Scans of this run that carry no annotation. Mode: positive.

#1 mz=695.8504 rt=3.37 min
215.1361 30
244.0930 79
271.1774 46
328.1986 28
342.1237 28
352.1969 22
357.1747 100
358.1748 27
497.2338 38
514.2618 32
517.7535 23
570.3246 28
574.3093 25
596.2976 32
613.3199 39
667.3253 50
674.8532 25
695.8576 22

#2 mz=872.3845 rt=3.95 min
136.0751 15
457.2400 17
461.7313 18
569.2700 16
573.3345 17
574.3277 25
586.7568 15
605.0193 27
677.3359 15
705.3397 18
734.1100 16
796.7839 16
799.1030 15
843.6100 17
844.6446 16
869.4692 17
870.7924 21
872.3881 100

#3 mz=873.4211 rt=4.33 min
86.0973 19
231.0591 24
256.1658 25
324.0841 13
343.1591 22
360.1049 17
388.0959 31
389.0953 13
474.1835 17
501.1845 92
502.1823 13
557.7413 10
572.2155 100
573.2233 32
643.2571 75
644.2551 42
756.3423 16
855.3966 17

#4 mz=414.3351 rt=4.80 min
81.0676 11
93.0709 11
96.0828 8
120.0806 11
167.8899 11
168.0342 8
175.0979 10
214.9345 11
256.8651 7
296.9680 9
298.8930 14
303.6961 9
328.1526 11
342.9541 10
379.0276 8
400.9782 15
406.6948 11
414.3354 100

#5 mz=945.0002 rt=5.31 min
86.1068 47
147.1100 58
151.0516 59
169.0433 55
190.0545 66
211.1395 56
219.1341 47
221.1101 47
256.8174 53
278.1572 66
311.1374 54
403.1747 54
470.3954 49
564.7490 57
580.2354 47
741.7829 48
846.2276 47
944.9877 100

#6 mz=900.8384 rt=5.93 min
173.1230 13
188.1018 13
207.1066 13
229.1549 100
230.1603 19
269.1703 19
400.2467 21
509.7881 12
510.2685 12
562.2674 12
585.3163 13
586.3498 15
606.8222 15
621.3541 12
640.3734 15
698.4100 13
735.8939 15
766.3969 13

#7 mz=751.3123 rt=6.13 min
120.0785 6
136.0774 8
185.0768 7
197.1449 7
209.0938 6
215.1374 11
251.1689 6
337.0991 6
437.1921 100
437.2646 10
438.1953 26
438.2444 5
439.2009 8
453.1580 6
485.2782 7
495.5617 6
499.1305 5
591.0548 6

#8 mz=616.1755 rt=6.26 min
72.0395 10
74.0784 9
81.0689 13
137.1345 9
144.0901 10
146.9838 9
153.1256 9
176.0832 9
227.1335 10
283.0181 54
283.0577 11
283.1226 10
298.1170 12
337.2711 100
338.2830 13
550.9131 9
557.1634 20
616.1733 38

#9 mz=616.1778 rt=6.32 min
97.0988 9
123.1144 8
141.1488 8
172.2035 8
283.0323 8
303.0247 8
337.2719 16
435.2000 8
457.2305 13
464.9832 8
472.2557 8
473.1912 13
553.8192 8
557.1631 49
558.1595 17
559.1722 9
614.1801 11
616.1766 100

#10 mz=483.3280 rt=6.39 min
86.0920 12
95.0897 12
97.0772 10
101.0619 12
104.1182 14
112.1139 12
124.9341 11
125.0032 11
125.0208 11
135.0080 12
166.0585 10
180.7964 11
184.0728 100
185.0797 12
311.2596 26
311.3091 11
339.3000 12
423.1910 15

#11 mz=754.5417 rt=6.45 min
87.0521 27
125.0676 25
129.1003 37
146.9799 38
184.0749 35
260.1956 46
292.1647 25
382.2695 85
383.2729 33
393.2660 43
467.3631 28
483.2394 48
484.2460 28
495.3550 43
508.2554 25
542.3190 42
566.3288 28
754.5410 100

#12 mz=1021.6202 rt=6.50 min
104.1060 12
104.1202 17
184.0717 24
452.1019 13
476.1988 14
478.3094 18
479.3098 20
500.2794 13
516.3613 16
520.3391 59
521.3420 44
524.2732 16
542.3232 100
542.3978 22
544.3406 93
545.3403 28
548.2733 15
724.3336 13

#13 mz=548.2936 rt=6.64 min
104.0575 16
104.1072 19
123.1145 15
131.0897 15
138.1024 15
146.9810 15
148.9870 15
173.0273 20
184.0737 100
208.0008 27
240.1772 15
314.2839 16
339.2819 17
361.2771 27
363.2901 53
364.2843 22
388.3067 17
459.2417 17

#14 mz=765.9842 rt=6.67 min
184.0749 9
185.0795 11
185.0984 9
339.2792 10
370.2194 11
375.2485 11
395.2749 9
403.6820 10
423.5145 9
459.2471 12
492.2263 10
496.3285 13
518.3248 100
519.3200 23
520.3492 9
534.0879 9
576.2625 9
682.2907 10

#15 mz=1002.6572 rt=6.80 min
184.0735 18
185.0821 3
283.1091 4
320.1502 3
339.2882 8
340.3063 3
384.2704 3
480.3076 20
481.3113 5
496.3324 9
518.3201 11
518.3828 5
519.3667 4
522.3546 100
523.3553 16
524.3572 5
525.3882 3
544.3375 6

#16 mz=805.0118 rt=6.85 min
184.0708 22
185.0740 14
351.1569 13
418.3224 15
462.3675 12
485.2648 35
485.7992 16
518.3282 13
525.3261 12
536.3640 14
541.3317 13
544.3359 100
544.4034 12
545.3419 46
546.3358 20
568.3423 14
618.3591 14
727.3064 12

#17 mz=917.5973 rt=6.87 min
105.1125 8
184.0739 7
284.2960 9
308.2944 7
339.2887 62
340.2906 13
419.2513 7
438.2974 67
439.2983 15
460.2465 7
462.2947 43
463.3029 9
480.3083 100
481.3096 40
502.2803 7
518.3256 12
544.3400 12
546.3466 6

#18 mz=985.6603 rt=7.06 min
104.1077 44
131.0896 19
184.0762 13
261.0655 17
449.2328 13
508.3770 26
509.3774 20
522.3531 100
523.2507 13
523.3589 57
524.3464 28
528.3011 13
530.3547 45
535.2828 14
544.3358 13
591.3253 14
676.6476 14
698.8079 14

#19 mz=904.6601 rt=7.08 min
105.1145 12
283.0220 11
329.2121 12
454.2476 11
471.2817 33
494.1197 11
502.2748 12
528.3324 13
530.3568 100
531.2367 11
531.3558 41
532.3419 14
532.4210 15
533.2745 22
533.3389 11
572.3706 14
646.2548 12
712.5743 11

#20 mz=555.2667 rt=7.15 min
100.0235 9
105.1125 9
198.9752 37
201.1339 9
242.2921 8
320.1859 8
333.1847 8
353.2963 12
438.2867 8
452.1786 9
463.2194 100
464.2188 19
465.2190 8
473.3613 8
499.2593 11
509.2898 9
522.3101 8
555.2723 48

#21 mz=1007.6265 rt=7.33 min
184.0695 17
264.8045 12
311.3091 9
341.3051 46
421.2717 14
464.3089 20
465.3225 12
471.2665 10
482.3243 100
483.3304 13
484.3315 13
504.3061 20
505.3073 15
524.3645 42
525.3756 27
526.2870 96
526.3804 15
527.2935 37

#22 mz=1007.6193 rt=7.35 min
159.0937 6
184.0757 7
274.1140 5
311.3022 5
332.2345 5
341.3094 8
375.8492 6
421.3570 5
464.3122 9
482.3230 52
483.3315 13
504.2965 11
523.3643 8
524.3735 6
525.3707 6
526.2885 100
527.2944 28
528.2947 8

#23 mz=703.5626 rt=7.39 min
97.1027 9
110.1108 11
154.8400 9
184.0735 100
185.0751 15
185.0923 20
204.0908 10
235.0385 10
291.2377 9
313.2745 10
338.2767 10
339.2879 51
340.2932 13
364.2572 17
364.2834 17
438.2992 9
526.2832 13
526.3393 9

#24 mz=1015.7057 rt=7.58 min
65.0777 7
184.0724 12
326.1641 7
449.2358 11
489.3068 9
510.2905 7
533.3891 7
546.3483 8
547.3004 12
547.3615 9
548.2975 9
550.3840 100
550.4882 10
550.9964 7
551.3857 29
552.3885 9
572.3683 15
628.2050 7

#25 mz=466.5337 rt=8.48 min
95.0799 12
98.9834 12
132.9968 11
140.0643 11
151.0124 16
155.0106 16
183.1077 12
184.0719 12
213.1604 12
219.1487 18
242.2787 25
303.9697 10
331.2133 11
353.6756 10
357.2849 13
405.2687 13
444.3414 10
466.5317 100

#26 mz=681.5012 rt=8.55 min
107.0885 11
138.0557 9
150.9590 10
185.0797 11
199.0757 10
213.1086 11
235.1301 10
279.1133 13
322.1384 10
325.1664 9
325.2114 100
326.2149 42
326.6855 12
349.2007 13
375.2257 15
379.2785 14
408.3769 10
496.4053 10

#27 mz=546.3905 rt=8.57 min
91.0532 13
95.0821 13
99.0459 12
119.0873 17
135.0014 12
135.0776 12
138.1328 11
140.0666 18
155.0091 15
161.1339 14
168.0345 12
189.1148 11
263.1191 19
374.3745 100
392.3907 31
393.3891 34
472.3613 14
486.0455 12

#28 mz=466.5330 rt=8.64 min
70.0307 12
98.1062 14
98.9823 14
104.0087 12
124.9963 15
175.1215 14
179.0737 13
187.1344 11
187.1497 16
204.2610 15
241.0896 11
247.0679 10
265.1474 13
294.3148 13
411.1930 12
432.2147 12
433.3850 11
466.5332 100

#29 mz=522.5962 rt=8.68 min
86.0958 9
96.0887 8
103.0864 11
119.9544 9
140.0690 15
151.0028 9
168.0407 13
247.1338 10
282.3138 10
330.9062 9
345.1409 9
349.3545 8
379.2811 11
405.2905 16
415.9233 10
467.2665 8
520.3741 12
522.5952 100

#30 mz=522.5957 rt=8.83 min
98.0630 12
104.1062 12
140.0633 10
186.8906 10
206.0695 10
207.1296 10
207.2269 10
252.7216 8
270.3215 8
271.3174 8
316.9964 10
362.9744 8
366.2959 9
410.1826 9
487.4619 10
514.5255 8
520.0912 8
522.5953 100

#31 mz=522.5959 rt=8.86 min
85.1046 9
135.1192 6
140.9295 6
184.0714 11
184.8851 6
200.0390 7
213.0304 5
270.3176 9
271.3138 6
343.0690 7
347.3052 6
427.1967 5
432.3894 6
432.7119 5
446.2680 7
503.3816 6
508.3623 6
522.5947 100

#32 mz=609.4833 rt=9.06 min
55.0111 8
126.0543 9
138.9094 7
146.9823 8
182.9895 8
184.0770 16
206.8891 8
230.9271 9
281.3059 8
297.1465 7
327.2266 100
328.2281 22
329.2328 7
330.7616 8
552.2250 7
553.3610 18
554.3564 8
607.2578 9

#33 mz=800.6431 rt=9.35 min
55.0731 6
149.1326 6
183.8591 7
184.0731 100
185.0756 12
195.0008 10
261.1748 6
264.2809 6
383.2347 6
385.2766 9
544.3076 6
621.4855 9
655.5752 6
739.5490 7
745.4706 7
796.5157 6
796.6066 6
798.5387 6

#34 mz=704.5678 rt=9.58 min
95.0879 8
107.0899 15
178.1204 9
184.0319 9
184.0737 100
185.0762 16
277.2102 8
297.1742 8
329.2440 11
337.2723 9
337.3125 8
339.2902 32
340.2921 17
341.3021 15
364.2586 12
365.2640 9
367.3255 9
565.5513 9

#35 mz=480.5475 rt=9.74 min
85.1026 9
95.0859 7
105.0717 7
145.1036 8
162.0564 8
176.0700 9
184.8861 7
187.1133 7
240.2633 7
256.2970 9
337.1014 7
347.1231 7
413.2881 7
419.3438 9
460.4633 7
476.7243 8
478.3969 8
480.5479 100

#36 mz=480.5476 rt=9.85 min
97.0068 5
112.0741 6
148.0278 6
163.1513 5
167.1467 5
186.1088 8
193.1188 5
195.0351 6
195.1240 6
216.1022 6
231.0935 5
233.2016 6
235.0509 5
256.2618 11
294.8622 5
337.1028 5
434.3963 6
480.5502 100

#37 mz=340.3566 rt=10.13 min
88.0738 24
125.1186 16
134.9965 14
135.0982 13
149.0961 10
171.0835 11
177.9610 11
186.2251 12
188.1207 15
192.1115 10
214.1223 17
216.1194 9
237.1122 9
279.1395 9
285.1765 10
293.2629 15
296.1500 26
340.3564 100

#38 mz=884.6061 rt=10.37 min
145.1110 4
164.9872 3
184.0696 5
186.1468 5
226.9541 3
283.0208 3
289.9943 3
305.9785 5
355.9980 4
496.9572 4
551.9314 4
756.6493 3
756.7094 4
816.6035 3
818.7789 4
878.5569 4
882.4872 3
884.6050 100

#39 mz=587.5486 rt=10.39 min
110.0567 6
184.0724 5
203.0020 5
240.1096 5
241.1025 6
252.8860 6
275.0863 6
297.9355 6
309.3243 5
378.9278 6
411.1900 5
459.2746 8
509.3039 6
545.5148 6
550.8066 6
573.4092 6
585.4379 7
587.5479 100

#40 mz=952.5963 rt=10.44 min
264.2718 18
267.0421 13
271.0232 19
313.2035 11
359.2088 15
463.0059 11
502.4547 13
744.8525 12
756.5681 11
767.5929 13
825.2430 16
873.2806 11
884.6094 100
885.6146 50
886.6241 14
887.7077 16
906.5933 29
908.5595 15

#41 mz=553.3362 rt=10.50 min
89.0570 14
138.9066 25
143.0773 14
203.1286 12
259.9610 12
296.2576 17
365.1653 11
372.8521 12
441.2109 20
442.2286 15
497.2773 100
498.2770 26
535.5664 13
536.5744 11
550.5585 11
550.6270 49
551.3781 11
551.6288 21

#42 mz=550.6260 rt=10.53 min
61.9490 16
87.9779 12
182.8923 13
221.1126 12
226.9622 18
255.1122 14
267.2812 16
294.9738 13
298.3597 16
308.1180 12
355.0672 12
363.1714 18
482.5177 13
497.2706 25
498.3301 20
535.5438 12
547.5496 17
550.6230 100

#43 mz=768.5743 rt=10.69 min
73.9775 12
77.9377 12
99.0517 13
163.0039 13
164.0064 17
176.0621 13
184.0753 100
185.0850 12
295.9039 13
308.9149 12
326.8290 13
381.3807 14
466.9055 12
475.3322 13
603.5308 15
643.4487 13
709.5035 13
766.5775 15

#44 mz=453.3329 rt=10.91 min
91.0016 8
109.1199 8
113.9779 6
120.9861 6
134.0348 8
162.0494 11
168.0545 7
184.8952 11
187.0364 100
188.0373 18
200.2032 24
205.0435 10
228.2308 8
256.2343 8
284.3072 6
309.1413 6
329.1394 7
387.1508 7

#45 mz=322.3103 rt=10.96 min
80.9498 8
146.0417 5
180.8262 6
189.0739 8
193.0830 5
207.0268 4
226.2151 7
254.0477 6
265.1741 7
266.1461 5
273.7067 6
277.1377 7
307.0874 8
308.1613 5
319.1735 5
320.1641 18
320.2612 7
322.3105 100

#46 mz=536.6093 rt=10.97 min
107.9730 21
137.0580 20
167.0594 23
180.8663 20
237.8879 20
281.2936 20
282.2787 100
283.2816 46
284.2950 27
299.3013 57
310.3147 20
324.3224 20
361.7827 21
367.3477 20
492.5488 35
494.5321 22
521.6343 20
536.6145 68

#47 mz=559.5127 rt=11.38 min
110.0628 14
129.9653 12
133.0863 12
158.9630 35
162.9987 12
176.0667 12
184.8888 19
192.1500 12
208.8982 11
216.9233 18
226.9522 11
227.9633 14
252.9614 11
263.9566 13
304.9446 13
355.9750 12
443.0352 14
559.5140 100

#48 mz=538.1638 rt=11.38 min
149.0459 19
151.0394 21
167.0566 40
196.8614 19
224.0700 23
239.0890 31
262.2517 49
263.2549 23
280.2648 21
282.2792 58
283.0439 20
299.0604 100
299.3016 21
300.0640 31
301.0597 32
344.9735 22
536.5754 44
536.6130 58

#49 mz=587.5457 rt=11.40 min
90.9752 27
96.9225 13
104.0066 14
135.0031 16
147.0156 14
158.9576 12
162.0470 12
167.0358 14
176.0645 12
184.8873 12
189.0351 13
213.9302 11
216.9211 18
230.9812 12
232.0853 14
233.0220 13
412.2780 13
587.5485 100

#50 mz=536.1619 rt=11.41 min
80.9477 13
89.0684 13
167.0574 17
258.0069 13
262.2511 100
263.2548 16
281.0522 29
281.2923 13
282.2789 38
299.0566 25
299.3025 14
300.0649 31
301.0596 26
415.0341 17
416.0367 15
492.5467 18
505.1256 18
518.4946 22

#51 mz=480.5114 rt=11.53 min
90.9763 13
114.0138 10
158.9641 16
176.0700 11
179.1824 10
191.0186 10
209.0873 10
216.9200 16
218.9139 21
226.9491 15
228.2305 10
284.2935 11
343.0378 11
359.1540 11
388.4423 13
416.2097 14
421.2741 10
480.5095 100

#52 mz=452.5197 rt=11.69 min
80.9441 11
105.0084 11
120.9839 12
132.9835 13
134.0186 14
148.0056 10
180.0191 13
181.1571 14
192.8613 12
214.2411 11
217.1636 13
227.0581 12
228.2609 16
284.2838 12
309.1483 11
312.0562 11
385.2211 16
452.5146 100

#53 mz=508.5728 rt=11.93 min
111.0495 25
136.0428 19
148.0085 25
153.0496 19
176.0690 28
187.1190 33
210.9407 26
226.9511 19
256.2709 26
257.1589 20
267.1653 20
284.3418 22
298.3097 21
371.1706 21
380.4345 27
466.5025 20
469.3687 24
508.5772 100

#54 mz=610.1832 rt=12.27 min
149.0422 17
221.0833 19
239.0952 74
281.2891 16
285.0090 59
286.0154 21
287.0049 16
299.0605 40
300.0608 27
355.0703 100
356.0698 32
357.0672 21
373.0755 19
415.0374 25
418.9906 19
420.0005 16
489.0507 17
520.5667 21

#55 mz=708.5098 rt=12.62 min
216.9216 13
226.9491 33
342.6786 15
346.9902 12
435.0594 11
439.2088 19
495.2678 56
496.2679 15
497.2822 17
551.3288 100
552.3339 21
553.3328 18
607.3888 85
608.3896 30
663.4587 46
664.4566 43
665.4640 18
706.4915 12

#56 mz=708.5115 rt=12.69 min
158.9637 6
218.9198 5
226.9526 7
439.2018 7
440.2057 6
495.2656 70
496.2713 19
497.2739 5
551.3275 95
552.3325 27
553.3328 10
607.3929 83
608.3959 46
609.3969 13
663.4517 100
664.4545 44
665.4548 9
708.5105 5

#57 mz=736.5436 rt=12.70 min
80.9497 14
125.0033 16
162.0614 13
184.0735 100
185.0781 26
196.8635 15
216.9198 14
226.9538 24
227.9555 14
270.9739 16
330.0323 14
372.1863 14
393.9330 14
406.9765 22
409.8690 14
585.2513 19
607.3954 14
663.4401 15

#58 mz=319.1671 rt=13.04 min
104.0071 14
135.0017 13
160.0837 16
174.1031 12
205.1095 11
212.0975 11
213.1162 55
214.1179 17
236.1071 16
238.1111 12
239.0547 16
239.1162 11
249.1387 16
261.1068 13
276.1165 11
279.1538 13
317.2237 13
319.1665 100

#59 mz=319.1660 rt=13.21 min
94.0595 8
96.0538 9
184.8851 8
212.1058 19
213.1125 36
214.1199 14
215.1040 9
219.1374 8
231.0966 9
236.1060 14
237.1087 31
238.1110 9
249.1131 12
270.1989 8
278.1440 15
279.1378 14
302.1364 12
319.1650 100

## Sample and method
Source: Homo sapiens
Instrument: maXis
Method: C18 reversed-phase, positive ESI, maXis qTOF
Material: sputum
Project: Cross Sectional CF Sputum Samples
Keywords: cystic fibrosis, sputum
